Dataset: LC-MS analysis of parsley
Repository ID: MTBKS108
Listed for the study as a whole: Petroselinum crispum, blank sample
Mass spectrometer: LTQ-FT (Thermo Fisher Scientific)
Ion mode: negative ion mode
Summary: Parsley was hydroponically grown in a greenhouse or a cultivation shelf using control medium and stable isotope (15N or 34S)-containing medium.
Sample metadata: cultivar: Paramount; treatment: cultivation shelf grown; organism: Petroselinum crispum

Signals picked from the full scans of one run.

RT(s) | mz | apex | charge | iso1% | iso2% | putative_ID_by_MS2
583 | 386.9392 | 2.5e5 | - | - | - |
584 | 500.9198 | 2.1e5 | 1 | 46 | 55 |
587 | 272.9589 | 3.2e5 | 1 | 21 | 29 |
593 | 516.8971 | 3.3e5 | 1 | 32 | 36 |
596 | 402.9168 | 2.5e5 | 1 | 23 | 27 |
596 | 532.8748 | 2.1e5 | - | - | - |
642 | 464.8050 | 1.9e5 | 1 | 8 | 41 |
642 | 380.8435 | 1.9e5 | 1 | 5 | 27 |
644 | 632.7273 | 2.6e5 | 1 | 5 | 45 |
644 | 548.7664 | 2.5e5 | 1 | 7 | 42 |
644 | 716.6881 | 2.2e5 | 1 | 12 | 50 |
644 | 800.6504 | 1.8e5 | 1 | 18 | 58 |
644 | 296.8822 | 1.4e5 | - | - | - |
644 | 884.6112 | 1.4e5 | 1 | 14 | 70 |
656 | 316.8445 | 1.4e5 | - | - | - |
656 | 490.7235 | 1.3e5 | - | - | - |
669 | 632.7274 | 2.6e5 | - | - | - |
669 | 548.7663 | 2.6e5 | - | - | - |
669 | 716.6879 | 2.1e5 | 1 | 10 | 55 |
669 | 800.6494 | 1.7e5 | - | - | - |
669 | 884.6109 | 1.6e5 | 1 | 23 | 71 |
669 | 565.0473 | 1.4e5 | - | - | - |
671 | 464.8049 | 2.1e5 | 1 | 10 | - |
671 | 634.7253 | 1.4e5 | - | - | - |
678 | 652.7083 | 1.5e5 | - | - | - |
681 | 516.7761 | 1.7e5 | - | - | - |
683 | 600.7374 | 1.6e5 | - | - | - |
692 | 380.8435 | 3.4e5 | - | - | - |
694 | 716.6880 | 4.1e5 | 1 | 10 | 57 |
694 | 296.8821 | 2.6e5 | 1 | 5 | - |
695 | 632.7272 | 5.5e5 | 1 | 7 | 41 |
695 | 548.7662 | 4.8e5 | 1 | 9 | 42 |
695 | 464.8049 | 3.9e5 | 1 | 8 | 39 |
695 | 800.6496 | 3.1e5 | 1 | 14 | 65 |
695 | 884.6109 | 2.9e5 | 1 | 18 | 75 |
695 | 968.5730 | 1.8e5 | 1 | 18 | 75 |
720 | 396.1985 | 1.7e5 | 1 | 13 | - |
722 | 387.1141 | 1.6e5 | 1 | 14 | - |
722 | 386.1301 | 1.3e5 | 1 | 19 | - |
724 | 326.1089 | 1.3e6 | 1 | 9 | 1 |
724 | 225.0612 | 2.0e5 | 1 | 14 | - |
726 | 225.0614 | 2.8e5 | 1 | 10 | - |
728 | 227.0770 | 2.3e5 | - | - | - |
730 | 328.1246 | 1.2e6 | 1 | 10 | 2 |
730 | 488.1618 | 2.0e5 | 1 | 19 | - |
730 | 279.0485 | 1.9e5 | 1 | 9 | - |
733 | 377.1298 | 1.4e5 | 1 | 17 | - |
735 | 225.0617 | 2.3e5 | - | - | - |
736 | 227.0772 | 6.1e5 | 1 | 8 | 3 |
736 | 181.0712 | 2.0e5 | 1 | 4 | - |
736 | 409.1559 | 1.7e5 | 1 | 10 | - |
738 | 181.0719 | 1.3e5 | 1 | 11 | - |
740 | 389.1297 | 8.1e5 | 1 | 11 | 2 |
740 | 227.0773 | 4.9e5 | 1 | 10 | 3 |
741 | 347.1193 | 7.0e5 | 1 | 9 | 2 |
741 | 490.1774 | 3.9e5 | 1 | 18 | - |
741 | 441.1011 | 1.7e5 | 1 | 14 | - |
743 | 549.1672 | 3.5e5 | 1 | 21 | - |
743 | 650.2146 | 3.0e5 | 1 | 21 | - |
743 | 551.1829 | 1.3e5 | 1 | 18 | - |
745 | 601.1386 | 1.5e5 | 1 | 18 | - |
746 | 244.0674 | 6.4e5 | 1 | 5 | 1 |
746 | 242.0518 | 2.6e5 | - | - | - |
748 | 406.1200 | 8.5e5 | 1 | 11 | 3 |
748 | 910.2900 | 1.3e5 | 1 | 35 | 12 |
749 | 566.1566 | 3.4e6 | 1 | 16 | 3 |
749 | 667.1086 | 3.7e5 | 1 | 16 | 5 |
749 | 1070.3282 | 2.4e5 | 1 | 42 | 14 |
751 | 669.2092 | 4.0e5 | 1 | 23 | 5 |
752 | 244.0675 | 4.4e5 | 1 | 5 | 2 |
752 | 509.1723 | 2.2e5 | 1 | 16 | - |
757 | 479.1618 | 1.4e5 | 1 | 16 | - |
758 | 376.1095 | 3.2e5 | 1 | 10 | 2 |
763 | 1250.4201 | 1.8e5 | 1 | 51 | 18 |
766 | 374.0939 | 3.0e5 | 1 | 10 | - |
767 | 505.0562 | 2.5e5 | 1 | 12 | 5 |
769 | 404.1040 | 5.3e6 | - | - | - |
769 | 507.1568 | 5.6e5 | 1 | 14 | 4 |
769 | 847.1728 | 2.5e5 | 1 | 24 | - |
769 | 908.2747 | 2.4e5 | 1 | 32 | - |
769 | 781.2028 | 1.5e5 | 1 | 23 | - |
771 | 746.2190 | 5.9e6 | 1 | 20 | 4 |
771 | 1088.3388 | 4.9e5 | 1 | 35 | 15 |
771 | 891.2838 | 2.5e5 | 1 | 37 | 9 |
773 | 477.1462 | 6.4e5 | 1 | 16 | 3 |
779 | 404.1041 | 1.2e7 | 1 | 9 | 1 |
781 | 683.2253 | 9.2e5 | - | - | - |
781 | 1025.3426 | 3.7e5 | 1 | 39 | - |
782 | 341.1089 | 6.8e5 | 1 | 12 | 3 |
784 | 387.1140 | 4.3e6 | 1 | 9 | 1 |
784 | 1071.3487 | 4.9e5 | 1 | 42 | 15 |
786 | 729.2292 | 1.1e7 | 1 | 23 | 5 |
786 | 684.2290 | 2.2e5 | - | - | - |
791 | 549.1673 | 9.4e5 | 1 | 20 | 3 |
793 | 191.0560 | 2.2e5 | - | - | - |
795 | 891.2835 | 2.6e5 | 1 | 32 | 7 |
796 | 551.1832 | 2.2e5 | 1 | 22 | - |
798 | 875.2879 | 1.5e6 | 1 | 30 | 8 |
799 | 533.1717 | 1.8e7 | 1 | 17 | 2 |
799 | 1217.4073 | 1.4e5 | 1 | 55 | 23 |
801 | 695.2250 | 1.0e6 | 1 | 21 | 5 |
802 | 1037.3431 | 3.1e5 | 1 | 42 | 12 |
805 | 1105.3096 | 2.2e5 | - | - | - |
806 | 383.1190 | 1.8e7 | 1 | 11 | 1 |
806 | 191.0555 | 7.3e5 | 1 | 9 | 2 |
807 | 191.0562 | 7.5e5 | - | - | - |
808 | 763.1915 | 4.2e5 | 1 | 28 | - |
808 | 421.0754 | 2.3e5 | 1 | 16 | - |
815 | 371.1195 | 6.0e5 | 1 | 11 | 2 |
817 | 521.1722 | 1.2e6 | 1 | 16 | 3 |
820 | 415.1092 | 5.7e5 | 1 | 13 | 2 |
820 | 191.0563 | 1.9e5 | - | - | - |
820 | 447.1356 | 1.6e5 | 1 | 16 | - |
824 | 387.1143 | 4.7e5 | 1 | 10 | 2 |
824 | 729.2302 | 1.2e5 | 1 | 24 | 6 |
827 | 551.1822 | 4.2e6 | 1 | 17 | 3 |
827 | 401.1299 | 6.0e5 | 1 | 13 | - |
827 | 799.2128 | 3.2e5 | 1 | 24 | - |
827 | 433.1199 | 2.4e5 | - | - | - |
827 | 457.0965 | 1.8e5 | - | - | - |
827 | 609.1885 | 1.5e5 | 1 | 25 | - |
827 | 893.2992 | 1.4e5 | 1 | 31 | - |
829 | 419.1402 | 2.4e6 | 1 | 11 | - |
829 | 401.0935 | 8.1e5 | 1 | 12 | - |
829 | 713.2351 | 6.1e5 | - | - | - |
829 | 209.0667 | 5.8e5 | - | - | - |
829 | 507.1931 | 1.8e5 | - | - | - |
830 | 385.0985 | 1.1e6 | 1 | 11 | - |
830 | 637.1829 | 1.6e5 | - | - | - |
832 | 679.1933 | 3.4e5 | - | - | - |
832 | 605.1934 | 1.8e5 | 1 | 27 | - |
832 | 643.1721 | 1.5e5 | 1 | 18 | - |
834 | 351.0566 | 9.3e5 | 1 | 12 | - |
834 | 309.0460 | 6.9e5 | 1 | 11 | 2 |
834 | 619.1721 | 5.8e5 | 1 | 24 | 5 |
834 | 795.2035 | 3.5e5 | 1 | 24 | - |
834 | 337.0773 | 3.4e5 | 1 | 12 | - |
834 | 819.2039 | 2.6e5 | 1 | 35 | - |
834 | 441.0882 | 2.5e5 | 1 | 14 | - |
834 | 513.1093 | 1.8e5 | - | - | - |
834 | 781.2238 | 1.7e5 | 1 | 26 | - |
834 | 522.0876 | 1.4e5 | - | - | - |
834 | 1014.1652 | 1.4e5 | - | - | - |
834 | 838.1321 | 1.3e5 | 1 | 25 | - |
835 | 482.1082 | 4.7e5 | 1 | 16 | - |
835 | 613.1599 | 3.2e5 | 1 | 22 | - |
835 | 471.1353 | 2.9e5 | 1 | 21 | - |
835 | 306.0764 | 2.1e5 | - | - | - |
835 | 611.1443 | 1.9e5 | 1 | 24 | 10 |
835 | 267.0357 | 1.3e5 | 1 | 8 | - |
837 | 559.1510 | 6.3e5 | 1 | 21 | 4 |
837 | 690.2022 | 1.7e5 | 1 | 25 | - |
839 | 517.1406 | 3.0e5 | 1 | 19 | - |
854 | 203.0196 | 1.5e5 | 1 | 11 | - |
858 | 379.0516 | 3.1e5 | 1 | 12 | 3 |
860 | 407.0463 | 9.6e5 | 1 | 13 | 2 |
860 | 445.0023 | 2.2e5 | 1 | 12 | 8 |
860 | 203.0197 | 2.0e5 | 1 | 9 | 3 |
860 | 203.0191 | 1.7e5 | 1 | 10 | 3 |
860 | 787.1178 | 1.3e5 | 1 | 26 | 7 |
862 | 545.1353 | 1.0e6 | 1 | 17 | 4 |
877 | 475.1300 | 4.8e5 | 1 | 15 | 3 |
877 | 503.1616 | 1.5e5 | 1 | 20 | 4 |
889 | 763.1177 | 1.4e5 | 1 | 26 | 7 |
891 | 533.1354 | 3.5e5 | 1 | 18 | 3 |
891 | 191.0191 | 1.5e5 | - | - | - |
891 | 650.9847 | 1.5e5 | - | - | - |
898 | 421.0022 | 3.7e5 | - | - | - |
898 | 613.0290 | 1.4e5 | 1 | 20 | - |
903 | 191.0192 | 2.0e5 | 1 | 6 | 3 |
903 | 383.0465 | 1.3e5 | 1 | 15 | - |
907 | 191.0197 | 1.8e5 | 1 | 7 | - |
921 | 253.0927 | 7.8e5 | 1 | 7 | 1 |
926 | 253.0927 | 7.4e5 | 1 | 8 | - |
965 | 475.1299 | 2.8e5 | - | - | - |
981 | 253.0928 | 1.3e5 | - | - | - |
1093 | 253.0927 | 1.3e5 | - | - | - |
1205 | 613.1597 | 5.6e5 | 1 | 18 | - |
1205 | 306.0763 | 4.2e5 | 1 | 8 | - |
1205 | 619.1722 | 2.0e5 | 1 | 20 | - |
1207 | 498.1030 | 6.8e5 | 1 | 14 | 3 |
1207 | 510.1033 | 2.1e5 | 1 | 16 | - |
1209 | 191.0191 | 1.7e5 | - | - | - |
1209 | 191.0198 | 1.5e5 | - | - | - |
1209 | 395.0465 | 1.5e5 | 1 | 11 | - |
1244 | 611.1442 | 2.8e5 | 1 | 19 | 8 |
1252 | 253.0929 | 1.8e5 | - | - | - |
1257 | 253.0927 | 6.0e5 | 1 | 8 | - |
1257 | 723.2554 | 5.1e5 | 1 | 27 | 5 |
1258 | 383.1192 | 4.3e5 | 1 | 12 | 3 |
1268 | 253.0926 | 2.0e6 | 1 | 0 | 1 |
1268 | 339.1295 | 3.4e5 | 1 | 13 | 2 |
1269 | 385.1346 | 2.2e6 | 1 | 10 | 1 |
1269 | 468.1722 | 1.7e5 | 1 | 23 | - |
1281 | 253.0927 | 9.0e5 | - | - | - |
1326 | 253.0928 | 2.4e5 | - | - | - |
1345 | 253.0928 | 1.9e5 | - | - | - |
1358 | 457.1559 | 1.9e5 | 1 | 16 | 2 |
1367 | 253.0928 | 1.7e5 | - | - | - |
1382 | 415.1453 | 2.3e5 | 1 | 13 | 2 |
1391 | 253.0927 | 1.8e5 | - | - | - |
1393 | 297.1189 | 1.5e5 | 1 | 9 | 2 |
1418 | 415.1452 | 8.0e5 | 1 | 11 | 1 |
1418 | 517.1771 | 1.7e5 | 1 | 17 | 3 |
1423 | 487.1664 | 3.5e5 | 1 | 17 | 2 |
1427 | 253.0929 | 1.7e5 | - | - | - |
1466 | 253.0927 | 1.7e5 | 1 | 8 | 2 |
1479 | 253.0929 | 1.8e5 | - | - | - |
1484 | 536.1123 | 2.3e5 | 1 | 15 | 7 |
1487 | 473.1875 | 1.5e5 | 1 | 19 | - |
1490 | 727.2295 | 2.1e5 | 1 | 31 | 5 |
1493 | 385.1346 | 7.9e6 | 1 | 11 | 1 |
1493 | 339.1294 | 1.5e6 | 1 | 11 | 2 |
1493 | 725.2716 | 4.2e5 | 1 | 27 | 6 |
1493 | 473.1512 | 1.8e5 | 1 | 17 | 3 |
1493 | 402.1253 | 1.3e5 | 1 | 18 | - |
1495 | 455.1404 | 7.9e5 | 1 | 14 | 2 |
1499 | 661.1829 | 3.2e5 | 1 | 26 | 5 |
1502 | 635.2402 | 2.1e5 | 1 | 27 | 4 |
1513 | 295.1032 | 2.2e5 | - | - | - |
1513 | 253.0928 | 1.7e5 | - | - | - |
1517 | 253.0929 | 1.5e5 | 1 | 9 | - |
1521 | 397.1347 | 4.4e5 | 1 | 12 | 2 |
1533 | 295.1032 | 1.9e5 | - | - | - |
1539 | 253.0928 | 1.5e5 | - | - | - |
1556 | 253.0928 | 1.3e5 | - | - | - |
1566 | 295.1032 | 3.0e5 | 1 | 10 | 1 |
1566 | 536.1121 | 2.9e5 | 1 | 17 | 8 |
1574 | 397.1347 | 5.3e5 | 1 | 12 | 2 |
1574 | 409.1713 | 1.4e5 | 1 | 16 | 2 | C17H29O11-
1600 | 267.1082 | 1.1e6 | 1 | 7 | 1 |
1618 | 267.1084 | 2.0e5 | - | - | - |
1634 | 455.1402 | 5.4e5 | 1 | 15 | 2 |
1636 | 749.2350 | 1.4e5 | 1 | 28 | 6 |
1638 | 587.1826 | 1.3e5 | 1 | 22 | 3 |
1647 | 429.1611 | 1.5e5 | 1 | 14 | - |
1660 | 400.1539 | 6.8e5 | - | - | - |
1660 | 423.0602 | 1.9e5 | 1 | 16 | 4 |
1662 | 353.1450 | 9.4e5 | - | - | - | C14H25O10-
1667 | 647.2396 | 9.6e5 | 1 | 24 | 5 |
1667 | 809.2923 | 6.3e5 | 1 | 29 | 7 |
1669 | 455.1405 | 2.0e5 | 1 | 18 | 2 |
1684 | 471.1717 | 5.5e5 | 1 | 17 | 2 |
1685 | 399.1502 | 9.2e6 | 1 | 11 | 1 |
1685 | 353.1450 | 1.6e6 | 1 | 10 | 1 | C14H25O10-
1685 | 753.3033 | 2.7e5 | 1 | 31 | 10 |
1687 | 416.1409 | 2.1e5 | 1 | 15 | 2 |
1688 | 487.1669 | 1.3e5 | 1 | 22 | - |
1709 | 423.0602 | 1.6e5 | 1 | 14 | 3 |
1713 | 677.2516 | 1.5e5 | 1 | 21 | 4 |
1715 | 593.1729 | 2.8e5 | 1 | 20 | 5 |
1715 | 727.2314 | 1.6e5 | 1 | 26 | 6 |
1715 | 609.2044 | 1.6e5 | 1 | 19 | 6 |
1717 | 587.1822 | 1.3e7 | 1 | 24 | 5 |
1717 | 249.0981 | 4.7e5 | 1 | 7 | 1 |
1717 | 653.2303 | 3.5e5 | 1 | 24 | - |
1717 | 657.2622 | 1.4e5 | 1 | 25 | - |
1720 | 293.0878 | 4.8e5 | - | - | - |
1726 | 647.2401 | 5.2e5 | - | - | - |
1743 | 609.2038 | 2.1e5 | 1 | 22 | 4 |
1743 | 593.1725 | 2.0e5 | 1 | 21 | 4 |
1743 | 645.2251 | 1.4e5 | 1 | 26 | 3 |
1745 | 587.1824 | 5.5e6 | 1 | 23 | 4 |
1745 | 653.2296 | 4.0e5 | 1 | 24 | 6 |
1745 | 293.0877 | 2.8e5 | - | - | - |
1745 | 249.0981 | 2.5e5 | 1 | 8 | 1 |
1747 | 647.2399 | 1.2e6 | 1 | 23 | 4 |
1747 | 727.2306 | 1.8e5 | 1 | 25 | 6 |
1749 | 657.2603 | 7.6e5 | 1 | 26 | 5 |
1749 | 399.1508 | 2.7e5 | 1 | 12 | 1 |
1758 | 513.1824 | 1.6e5 | 1 | 17 | 3 |
1772 | 409.1710 | 1.5e6 | 1 | 13 | 1 |
1772 | 673.2919 | 3.2e5 | 1 | 25 | 5 |
1772 | 773.3440 | 2.1e5 | 1 | 29 | 7 |
1774 | 582.2767 | 1.4e5 | 1 | 26 | 3 |
1778 | 513.1824 | 1.4e5 | 1 | 18 | - |
1784 | 477.1245 | 5.5e5 | 1 | 16 | 2 |
1784 | 431.1193 | 3.0e5 | 1 | 15 | - |
1790 | 541.2136 | 1.4e5 | 1 | 20 | 4 |
1792 | 309.1189 | 1.4e5 | - | - | - |
1806 | 477.1245 | 4.9e5 | 1 | 15 | 2 |
1808 | 431.1192 | 3.8e5 | 1 | 16 | 2 |
1810 | 375.1658 | 1.5e5 | 1 | 14 | 2 |
1815 | 433.0985 | 2.4e5 | 1 | 15 | 1 |
1822 | 475.1452 | 4.5e5 | 1 | 18 | 2 |
1825 | 409.1713 | 2.3e5 | - | - | - |
1836 | 411.1502 | 3.6e6 | - | - | - |
1836 | 823.3066 | 2.7e6 | 1 | 30 | 7 |
1836 | 843.2765 | 1.8e5 | 1 | 36 | 7 |
1840 | 887.3024 | 2.4e5 | 1 | 33 | 9 |
1840 | 823.3438 | 1.4e5 | 1 | 38 | 9 |
1844 | 475.1456 | 2.2e5 | 1 | 19 | 2 |
1846 | 433.0987 | 1.7e5 | 1 | 17 | - |
1847 | 341.1451 | 3.6e5 | 1 | 11 | 2 |
1853 | 411.1503 | 3.5e6 | 1 | 12 | - |
1854 | 823.3067 | 2.6e6 | 1 | 30 | 7 |
1858 | 839.3389 | 2.5e5 | 1 | 31 | 10 |
1862 | 473.1874 | 2.7e5 | 1 | 18 | 2 |
1866 | 527.1406 | 1.3e5 | 1 | 23 | - |
1872 | 483.1353 | 1.8e5 | 1 | 16 | 2 |
1920 | 391.1604 | 1.5e6 | 1 | 14 | 1 |
1924 | 705.2609 | 1.3e5 | 1 | 32 | 7 |
1936 | 501.1248 | 1.7e5 | 1 | 21 | 2 |
1940 | 423.1506 | 3.1e5 | 1 | 15 | 2 |
1958 | 307.1033 | 2.5e5 | - | - | - |
1960 | 731.2617 | 3.7e5 | 1 | 27 | 6 |
1963 | 615.2135 | 6.8e6 | 1 | 26 | 5 |
1963 | 675.2716 | 5.7e5 | 1 | 25 | 4 |
1963 | 263.1136 | 3.9e5 | 1 | 8 | 1 |
1963 | 784.1503 | 1.5e5 | 1 | 26 | 5 |
1977 | 655.2824 | 2.0e5 | 1 | 26 | - |
1979 | 739.2661 | 1.6e6 | 1 | 30 | 6 |
1979 | 645.2612 | 3.0e5 | 1 | 24 | 4 |
1981 | 645.2253 | 1.7e5 | 1 | 23 | 5 |
1995 | 477.1610 | 7.6e5 | 1 | 17 | 1 |
1995 | 431.1556 | 5.6e5 | 1 | 18 | 1 |
1997 | 345.1190 | 1.5e5 | 1 | 13 | - |
2020 | 449.1662 | 4.4e5 | 1 | 18 | 2 |
2020 | 899.3398 | 1.4e5 | 1 | 38 | 13 |
2022 | 527.2344 | 4.0e5 | 1 | 22 | 2 |
2027 | 895.3080 | 1.7e5 | 1 | 37 | 13 |
2030 | 445.1346 | 2.0e6 | 1 | 15 | 1 |
2030 | 891.2757 | 8.4e5 | 1 | 36 | - |
2030 | 903.2769 | 2.2e5 | 1 | 35 | 13 |
2032 | 1057.3061 | 1.9e5 | 1 | 47 | 18 |
2037 | 611.1612 | 1.1e6 | 1 | 24 | 4 |
2041 | 653.2295 | 4.5e5 | 1 | 27 | 5 |
2044 | 503.1409 | 1.9e5 | 1 | 21 | - |
2048 | 891.2766 | 9.1e5 | 1 | 34 | 9 |
2048 | 881.3287 | 1.4e5 | 1 | 44 | 13 |
2050 | 813.3013 | 4.6e6 | 1 | 33 | 7 |
2055 | 803.3555 | 1.9e5 | 1 | 35 | 11 |
2056 | 413.1659 | 7.7e6 | 1 | 13 | 1 |
2056 | 367.1607 | 1.3e6 | 1 | 12 | 1 |
2056 | 817.3339 | 3.4e5 | 1 | 33 | 11 |
2056 | 781.3345 | 3.3e5 | 1 | 31 | 8 |
2056 | 430.1566 | 1.7e5 | 1 | 18 | - |
2058 | 887.3028 | 1.3e5 | 1 | 36 | - |
2062 | 675.2713 | 3.6e5 | 1 | 28 | 5 |
2062 | 393.1766 | 1.2e5 | 1 | 20 | - |
2069 | 667.2448 | 4.5e5 | 1 | 28 | 5 |
2074 | 599.1614 | 7.2e5 | 1 | 27 | 3 |
2074 | 299.0771 | 5.5e5 | 1 | 10 | 1 |
2087 | 417.1034 | 1.6e6 | 1 | 14 | 1 |
2087 | 835.2146 | 2.0e5 | 1 | 35 | 11 |
2089 | 741.2453 | 2.7e5 | 1 | 28 | 7 |
2089 | 717.1879 | 1.7e5 | 1 | 36 | 8 |
2091 | 323.1345 | 7.3e5 | 1 | 11 | - |
2091 | 647.2762 | 4.7e5 | 1 | 24 | 4 |
2092 | 623.2186 | 9.7e5 | 1 | 23 | 4 |
2092 | 299.0771 | 4.2e5 | - | - | - |
2096 | 433.2078 | 4.0e5 | 1 | 21 | 1 |
2096 | 687.2864 | 1.7e5 | 1 | 32 | 6 |
2107 | 517.1198 | 1.4e5 | 1 | 19 | 3 |
2115 | 433.1350 | 1.9e5 | 1 | 20 | 2 |
2123 | 595.1665 | 2.1e5 | 1 | 26 | 4 |
2127 | 293.1240 | 1.5e5 | 1 | 11 | - |
2132 | 425.1659 | 1.2e6 | 1 | 14 | 1 |
2132 | 673.2919 | 2.7e5 | 1 | 25 | 6 |
2134 | 379.1609 | 2.2e5 | 1 | 15 | - |
2134 | 455.1769 | 1.9e5 | 1 | 17 | 3 |
2134 | 863.3764 | 1.5e5 | 1 | 42 | 11 |
2145 | 529.2502 | 1.8e5 | 1 | 24 | 3 |
2151 | 457.1351 | 3.6e5 | 1 | 18 | 3 |
2151 | 783.2356 | 1.7e5 | 1 | 37 | - |
2154 | 325.0928 | 6.6e5 | - | - | - |
2154 | 977.2942 | 2.0e5 | 1 | 46 | - |
2156 | 371.0982 | 6.6e5 | - | - | - |
2161 | 785.2878 | 1.9e5 | 1 | 37 | 8 |
2161 | 505.1929 | 1.7e5 | 1 | 23 | 4 |
2163 | 941.3508 | 2.1e5 | 1 | 43 | 13 |
2163 | 751.2671 | 1.5e5 | 1 | 38 | 10 |
2164 | 809.3076 | 1.3e6 | - | - | - |
2166 | 705.2613 | 2.0e5 | 1 | 32 | 6 |
2168 | 651.1919 | 2.6e6 | 1 | 26 | 5 | C30H35O16-
2168 | 647.2191 | 1.8e5 | 1 | 32 | 6 |
2169 | 935.2466 | 2.5e5 | 1 | 44 | 12 |
2171 | 810.3117 | 4.6e5 | - | - | - |
2171 | 609.1462 | 3.7e5 | 1 | 26 | 5 |
2173 | 713.2298 | 3.1e5 | 1 | 32 | 8 |
2173 | 1093.3637 | 1.5e5 | 1 | 51 | 22 |
2173 | 619.2245 | 1.3e5 | 1 | 26 | - |
2174 | 483.2078 | 2.3e6 | 1 | 18 | - |
2174 | 497.1512 | 4.8e5 | 1 | 17 | 3 |
2174 | 967.4241 | 4.4e5 | 1 | 42 | 12 |
2174 | 981.3677 | 1.9e5 | 1 | 36 | - |
2176 | 871.3450 | 3.5e5 | 1 | 38 | 10 |
2178 | 433.2079 | 1.9e5 | 1 | 22 | - |
2178 | 433.1352 | 1.8e5 | 1 | 20 | - |
2189 | 497.1874 | 3.5e5 | 1 | 19 | 2 |
2189 | 485.1776 | 2.5e5 | 1 | 22 | - |
2189 | 531.1831 | 1.6e5 | 1 | 23 | - |
2195 | 373.1502 | 3.4e5 | 1 | 17 | 2 |
2196 | 685.1610 | 1.0e6 | 1 | 27 | 5 |
2196 | 639.1563 | 4.4e5 | 1 | 24 | 5 |
2205 | 431.1560 | 1.4e5 | 1 | 20 | - |
2212 | 593.1501 | 2.9e6 | 1 | 24 | 3 |
2219 | 785.1931 | 2.1e5 | 1 | 40 | 9 |
2219 | 471.1507 | 1.9e5 | 1 | 21 | - |
2219 | 353.0877 | 1.5e5 | 1 | 17 | - |
